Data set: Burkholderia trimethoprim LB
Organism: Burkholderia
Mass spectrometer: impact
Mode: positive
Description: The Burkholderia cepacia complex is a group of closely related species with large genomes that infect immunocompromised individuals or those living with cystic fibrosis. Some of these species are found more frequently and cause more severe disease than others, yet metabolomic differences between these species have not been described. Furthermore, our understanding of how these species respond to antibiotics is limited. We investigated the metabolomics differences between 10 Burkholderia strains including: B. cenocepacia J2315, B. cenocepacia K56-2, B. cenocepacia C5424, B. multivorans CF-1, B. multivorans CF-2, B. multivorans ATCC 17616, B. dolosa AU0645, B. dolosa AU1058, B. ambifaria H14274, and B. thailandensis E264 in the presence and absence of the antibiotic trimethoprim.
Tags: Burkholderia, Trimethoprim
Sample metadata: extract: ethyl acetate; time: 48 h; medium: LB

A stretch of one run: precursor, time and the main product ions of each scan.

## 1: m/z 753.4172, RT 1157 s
- 195.0022 (8)
- 563.4993 (3)
- 753.4180 (100)

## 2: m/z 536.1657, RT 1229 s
- 73.0467 (35)
- 147.0658 (53)
- 149.0452 (60)
- 281.0518 (100)
- 282.0520 (25)
- 299.0620 (92)
- 300.0617 (19)
- 503.1079 (32)
- 504.1094 (18)
- 519.1390 (18)

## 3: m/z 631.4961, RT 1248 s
- 362.1893 (10)
- 418.2501 (40)
- 419.2528 (8)
- 474.3129 (100)
- 475.3163 (38)
- 530.3730 (24)
- 531.3776 (8)
- 586.4361 (85)
- 587.4398 (39)
- 631.4941 (6)

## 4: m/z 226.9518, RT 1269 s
- 86.0961 (3)
- 90.9764 (13)
- 91.0538 (8)
- 152.0488 (5)
- 179.0599 (100)
- 180.0635 (19)
- 197.0706 (4)
- 207.0554 (22)
- 208.0586 (5)
- 225.0658 (4)

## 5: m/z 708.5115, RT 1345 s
- 439.2030 (27)
- 495.2656 (100)
- 496.2693 (34)
- 551.3273 (60)
- 552.3306 (24)
- 607.3901 (14)
- 663.4515 (60)
- 664.4554 (28)
- 706.4788 (9)
- 708.5109 (94)

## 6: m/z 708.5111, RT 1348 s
- 439.2025 (25)
- 440.2068 (6)
- 495.2654 (100)
- 496.2687 (32)
- 551.3281 (47)
- 552.3318 (17)
- 607.3904 (12)
- 663.4527 (40)
- 664.4558 (18)
- 708.5098 (53)

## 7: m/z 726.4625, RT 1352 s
- 664.4565 (2)
- 685.4343 (100)
- 686.4376 (46)
- 687.4421 (11)

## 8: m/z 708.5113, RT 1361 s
- 439.2039 (26)
- 440.2059 (6)
- 495.2664 (100)
- 496.2702 (30)
- 551.3298 (44)
- 552.3327 (17)
- 607.3924 (12)
- 663.4541 (40)
- 664.4575 (18)
- 708.5115 (56)

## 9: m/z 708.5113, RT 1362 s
- 439.2035 (25)
- 440.2065 (8)
- 495.2661 (100)
- 496.2693 (32)
- 551.3290 (47)
- 552.3315 (17)
- 607.3906 (12)
- 663.4526 (48)
- 664.4574 (20)
- 708.5112 (69)

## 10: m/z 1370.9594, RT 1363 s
- 607.3913 (11)
- 663.4534 (64)
- 664.4582 (26)
- 665.4608 (6)
- 708.5110 (100)
- 709.5130 (46)
- 710.5190 (10)

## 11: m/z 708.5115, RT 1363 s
- 439.2035 (28)
- 440.2099 (7)
- 495.2662 (100)
- 496.2703 (30)
- 551.3291 (48)
- 552.3318 (15)
- 607.3923 (13)
- 663.4534 (44)
- 664.4562 (17)
- 708.5108 (60)

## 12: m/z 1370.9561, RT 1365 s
- 607.3898 (10)
- 608.3995 (3)
- 663.4540 (59)
- 664.4562 (27)
- 665.4593 (5)
- 708.5112 (100)
- 709.5143 (48)
- 710.5159 (12)
- 1370.9510 (4)

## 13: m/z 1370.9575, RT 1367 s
- 607.3899 (9)
- 608.3945 (4)
- 663.4523 (52)
- 664.4570 (21)
- 665.4601 (6)
- 708.5098 (100)
- 709.5144 (43)
- 710.5173 (11)
- 1370.9583 (5)

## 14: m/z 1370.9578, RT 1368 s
- 607.3899 (9)
- 608.3927 (3)
- 663.4534 (60)
- 664.4565 (25)
- 665.4582 (6)
- 708.5118 (100)
- 709.5135 (45)
- 710.5175 (12)
- 1370.9556 (6)
